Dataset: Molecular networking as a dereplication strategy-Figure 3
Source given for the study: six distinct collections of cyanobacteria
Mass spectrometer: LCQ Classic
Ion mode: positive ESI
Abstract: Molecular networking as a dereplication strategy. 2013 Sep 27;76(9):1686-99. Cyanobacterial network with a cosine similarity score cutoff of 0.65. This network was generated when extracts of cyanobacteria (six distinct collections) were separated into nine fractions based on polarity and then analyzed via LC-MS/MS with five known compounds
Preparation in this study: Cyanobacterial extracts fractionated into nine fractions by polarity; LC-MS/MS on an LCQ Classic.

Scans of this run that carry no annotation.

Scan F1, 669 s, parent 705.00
strong (>30%): 668.93 452.76 416.80
medium (5-30%): 686.90 651.03 490.78 466.76 454.70 448.87 435.95 434.72 430.94 252.61 214.89

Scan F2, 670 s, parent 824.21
strong (>30%): 806.19 805.59 776.68 641.15 612.05 482.02
medium (5-30%): 807.03 780.01 709.10 691.10 554.99 478.78 354.66 342.93

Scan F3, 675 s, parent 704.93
strong (>30%): 668.90
medium (5-30%): 686.84 650.92 647.72 591.81 490.73 466.87 462.84 454.54 452.77 430.81 416.90 413.85 237.88

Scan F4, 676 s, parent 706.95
strong (>30%): 670.93 670.03 668.90 468.77 467.92 454.77 452.82 432.86 430.84
medium (5-30%): 652.48 651.24 492.85 466.75 456.79

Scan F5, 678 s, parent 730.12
strong (>30%): 711.82 701.99 694.03 692.96 692.04
medium (5-30%): 691.03 683.87 672.16 671.06 651.95 642.06
weak (<5%): 730.25 628.93 626.03

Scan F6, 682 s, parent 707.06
strong (>30%): 670.89 668.91
medium (5-30%): 669.91 662.81 652.79 652.02 492.70 478.70 468.82 456.50 454.70 452.73 452.02 430.82

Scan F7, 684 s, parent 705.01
strong (>30%): 668.88
medium (5-30%): 686.66 660.78 490.69 466.73 462.92 454.80 452.92 452.27 448.88 430.79 414.07 407.57 238.82

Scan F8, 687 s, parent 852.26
strong (>30%): 852.19 698.16 609.04
medium (5-30%): 835.20 834.20 763.11 699.12 610.02
weak (<5%): 764.07 745.36 680.29 590.95 579.08 481.60

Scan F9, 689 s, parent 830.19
strong (>30%): 812.15 471.90
medium (5-30%): 811.14 800.10 794.03 782.15 711.20 601.91 584.07 568.85 559.08 460.12 431.94 371.02

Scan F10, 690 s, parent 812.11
strong (>30%): 812.28 794.16 602.22 542.88
medium (5-30%): 791.08 764.88 709.90 679.32 610.18 540.64 513.01 454.03 436.12 359.00

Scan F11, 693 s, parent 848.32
strong (>30%): 848.22 695.16 694.15 579.07
medium (5-30%): 580.09
weak (<5%): 597.12 523.14 470.04

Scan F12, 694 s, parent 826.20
strong (>30%): 808.13 556.97 482.09 397.02
medium (5-30%): 711.11 583.86 481.28 429.88 344.83
weak (<5%): 693.13 614.04 595.96 464.19 385.24

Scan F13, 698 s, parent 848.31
strong (>30%): 848.24 694.13 579.03
medium (5-30%): 695.14 580.06
weak (<5%): 597.09 557.08 523.07 504.23 469.89

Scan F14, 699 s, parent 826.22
strong (>30%): 808.11 556.93 482.01 429.84 396.99
medium (5-30%): 711.07
weak (<5%): 692.95 614.04 596.01 584.02 565.98 481.04 464.08 344.81

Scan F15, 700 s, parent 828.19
strong (>30%): 809.08 557.97 557.02 483.04
medium (5-30%): 810.05 712.08 614.89 558.93 482.11 430.93 429.96 397.97 397.10 344.95

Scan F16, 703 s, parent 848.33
strong (>30%): 848.24 694.12 579.05
medium (5-30%): 695.16 580.07
weak (<5%): 522.98

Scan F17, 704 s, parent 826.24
strong (>30%): 808.06 556.96 482.03 429.84
medium (5-30%): 711.05 397.00 344.85
weak (<5%): 723.22 692.94 596.15 583.93 540.31 498.89 316.80

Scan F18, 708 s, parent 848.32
strong (>30%): 848.20 694.16 579.07
medium (5-30%): 695.16 580.06
weak (<5%): 597.29 557.03 523.05 470.03

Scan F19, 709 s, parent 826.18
strong (>30%): 808.13 556.98 482.00 396.98
medium (5-30%): 711.07 583.87 480.97 429.86
weak (<5%): 797.53 693.01 596.13 468.00 464.14 443.79

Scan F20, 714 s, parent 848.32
strong (>30%): 848.26 695.13 694.15 579.08
medium (5-30%): 580.11
weak (<5%): 829.04 751.27 733.09 653.54 596.81 522.97 504.30 469.89 430.01

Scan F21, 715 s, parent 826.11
strong (>30%): 808.13 556.92
medium (5-30%): 794.27 780.02 711.05 614.01 595.95 482.00 443.90 443.23 430.08 397.01 358.50 344.55

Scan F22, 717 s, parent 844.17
strong (>30%): 826.15 571.07 486.03
medium (5-30%): 725.38 724.75 707.04 574.86 443.88 382.94
weak (<5%): 729.19 717.29 579.85 569.98 358.76

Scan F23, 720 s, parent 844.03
strong (>30%): 826.12 570.99 485.98
medium (5-30%): 825.21 799.22 725.16 580.07 495.03 443.85
weak (<5%): 729.13 706.92 583.97 574.88 382.98

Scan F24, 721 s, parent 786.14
strong (>30%): 768.14 542.85 443.88 358.86
medium (5-30%): 697.13 412.97 330.80
weak (<5%): 601.80 584.02 580.22 495.01 438.64 427.90 358.24

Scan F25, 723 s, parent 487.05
strong (>30%): 324.98
medium (5-30%): 468.95 451.11 433.10 421.33 394.86 379.00 359.16 309.46 251.12 146.93
weak (<5%): 413.14 377.22 248.89

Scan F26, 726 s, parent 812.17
strong (>30%): 542.89 429.88
medium (5-30%): 794.15 697.14 467.98 382.97 344.93 269.79
weak (<5%): 769.23 542.20 365.06 352.62 316.94

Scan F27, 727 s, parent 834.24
strong (>30%): 834.19 680.18
medium (5-30%): 681.17
weak (<5%): 816.25 679.56 583.06 564.96

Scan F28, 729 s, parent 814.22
strong (>30%): 543.95 542.98 430.86 429.85
medium (5-30%): 795.09 544.92 469.04 468.12 431.91 383.03 345.86 344.86 270.90 270.01

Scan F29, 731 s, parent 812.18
strong (>30%): 542.92 429.87
medium (5-30%): 794.13 468.03 383.07 344.94 269.93
weak (<5%): 696.97 595.98 316.93

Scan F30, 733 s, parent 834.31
strong (>30%): 834.16 680.22
medium (5-30%): 681.23 583.03
weak (<5%): 679.58 583.93 565.02

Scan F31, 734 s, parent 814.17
strong (>30%): 543.89 542.93 430.89 429.92
medium (5-30%): 795.16 545.03 469.06 431.93 383.04 345.88 344.91
weak (<5%): 698.17 467.97 270.85

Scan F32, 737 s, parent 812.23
strong (>30%): 542.90 429.92
medium (5-30%): 794.16 468.01 383.08 344.92
weak (<5%): 697.03 555.19 443.98 429.30 323.94 316.90 269.87

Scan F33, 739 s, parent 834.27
strong (>30%): 834.18 680.15
medium (5-30%): 681.15
weak (<5%): 815.14 730.33 590.08 583.03 565.02

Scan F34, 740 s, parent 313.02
strong (>30%): 297.55
medium (5-30%): 296.39 238.79 220.85 122.84 108.82 96.84 94.88
weak (<5%): 313.08 256.97 241.58 164.85 136.85 110.72

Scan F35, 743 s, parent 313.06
strong (>30%): 297.54 238.72
medium (5-30%): 312.94 296.46 136.78 122.84 108.82 96.82 94.83
weak (<5%): 295.71 257.04 220.85 164.76 110.78

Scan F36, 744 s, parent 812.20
strong (>30%): 794.17 542.88 443.96 429.87
medium (5-30%): 697.30 570.85 468.09 453.94 369.00 358.87 344.90 316.79 269.68
weak (<5%): 383.04

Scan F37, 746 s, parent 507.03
strong (>30%): 312.95 235.49 194.88
medium (5-30%): 489.05 468.98 234.77 217.43
weak (<5%): 473.88 453.34 393.18 297.66 233.03 203.14

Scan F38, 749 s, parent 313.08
strong (>30%): 297.66
medium (5-30%): 313.06 297.03 238.78 136.83 122.79 108.91 94.85
weak (<5%): 296.14 220.92 164.83 150.77 110.71 96.76

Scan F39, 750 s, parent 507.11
strong (>30%): 489.03 235.33 194.86
medium (5-30%): 473.50 313.09
weak (<5%): 493.15 452.75 312.33 305.50 234.19 225.54 176.63

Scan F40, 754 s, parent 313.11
strong (>30%): 297.58
medium (5-30%): 312.94 296.83 257.04 238.85 136.85 122.87 108.79 94.88
weak (<5%): 296.08 279.56 238.16 220.97 96.76

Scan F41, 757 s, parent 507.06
strong (>30%): 312.97 235.30 194.84
medium (5-30%): 491.53 489.04 234.48 229.09 217.44 203.71 202.46
weak (<5%): 470.92 366.05 253.22 233.69

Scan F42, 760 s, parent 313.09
strong (>30%): 297.61 238.79
medium (5-30%): 313.03 296.86 256.96 220.95 150.88 136.81 122.86 108.87 96.81 94.91
weak (<5%): 298.67 164.89

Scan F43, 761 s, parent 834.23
strong (>30%): 834.22 708.12 593.04
medium (5-30%): 720.13 719.15 709.12 680.12 594.06
weak (<5%): 681.11 611.16 537.08 484.02 452.17 393.87

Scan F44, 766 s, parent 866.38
strong (>30%): 866.23 713.16 712.14 598.12 597.10
medium (5-30%): 723.27 470.17
weak (<5%): 724.27 682.15 681.15 608.12 569.08 488.03 415.90

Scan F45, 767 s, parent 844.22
strong (>30%): 826.17 575.01 447.91
medium (5-30%): 759.17 741.20 729.08 632.07 602.08 591.19 482.11 397.07 362.84
weak (<5%): 723.01 498.97

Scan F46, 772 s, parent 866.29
strong (>30%): 866.27 713.19 712.17 597.14
medium (5-30%): 723.28 598.10
weak (<5%): 848.13 751.31 724.19 711.49 681.42 541.16 488.16 469.89

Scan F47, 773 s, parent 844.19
strong (>30%): 826.20 574.99 447.94
medium (5-30%): 759.19 741.25 717.09 632.10 602.08 482.00 397.00 362.88 344.77
weak (<5%): 625.98 517.29

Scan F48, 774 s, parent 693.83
strong (>30%): 648.84
medium (5-30%): 676.25 675.49 657.07 654.84 647.88 599.09 597.10 578.93 577.84 560.93 452.64 214.70
weak (<5%): 674.78

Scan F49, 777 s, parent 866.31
strong (>30%): 866.24 712.17 597.09
medium (5-30%): 724.30 723.31 713.20 598.12
weak (<5%): 751.22 487.95 469.97 416.03

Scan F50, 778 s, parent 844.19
strong (>30%): 826.23 759.17 575.03 447.93
medium (5-30%): 741.15 722.98 717.08 632.13 614.29 602.03 482.12 396.99 363.00
weak (<5%): 626.14

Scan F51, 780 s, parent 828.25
strong (>30%): 809.12 558.03 556.94 467.98
medium (5-30%): 810.07 712.14 559.08 468.99 444.90 443.91 384.12 382.89 359.96 358.81

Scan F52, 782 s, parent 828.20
strong (>30%): 809.11 557.96 557.03 469.00
medium (5-30%): 810.13 712.03 611.08 558.82 468.03 450.96 444.89 443.88 384.11 383.02

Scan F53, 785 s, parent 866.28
strong (>30%): 866.27 712.10 597.07
medium (5-30%): 751.19 723.32 713.17 598.12
weak (<5%): 846.88 794.21 711.20 681.14 615.05 541.07 488.05

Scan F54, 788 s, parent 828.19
strong (>30%): 809.11 557.97 557.01
medium (5-30%): 810.17 783.07 712.13 559.00 468.97 467.94 444.90 443.86 383.90 382.95 359.02

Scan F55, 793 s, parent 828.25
strong (>30%): 810.15 809.11 557.94 556.90 469.04 468.04 444.90
medium (5-30%): 712.04 558.99 513.10 443.91 384.01 383.04 358.85

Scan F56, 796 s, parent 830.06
strong (>30%): 811.28 560.00 558.05
medium (5-30%): 812.19 714.21 711.35 663.09 558.92 540.75 539.11 470.05 468.09 446.78 385.11

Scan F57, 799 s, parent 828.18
strong (>30%): 809.13 557.97 556.97 468.03 444.94 443.83
medium (5-30%): 810.22 711.19 630.11 559.04 470.07 469.09 383.84 382.83

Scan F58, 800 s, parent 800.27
strong (>30%): 443.86
medium (5-30%): 782.25 755.21 598.01 556.79 471.13 442.16 358.88 330.98
weak (<5%): 697.00 570.91 543.92 445.92 287.77

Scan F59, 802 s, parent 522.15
strong (>30%): 521.85 435.08 419.09
medium (5-30%): 507.58 413.76
weak (<5%): 463.10 436.09 404.47

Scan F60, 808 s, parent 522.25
strong (>30%): 522.29 435.06 419.08
medium (5-30%): 436.17 385.12
weak (<5%): 469.02 420.07
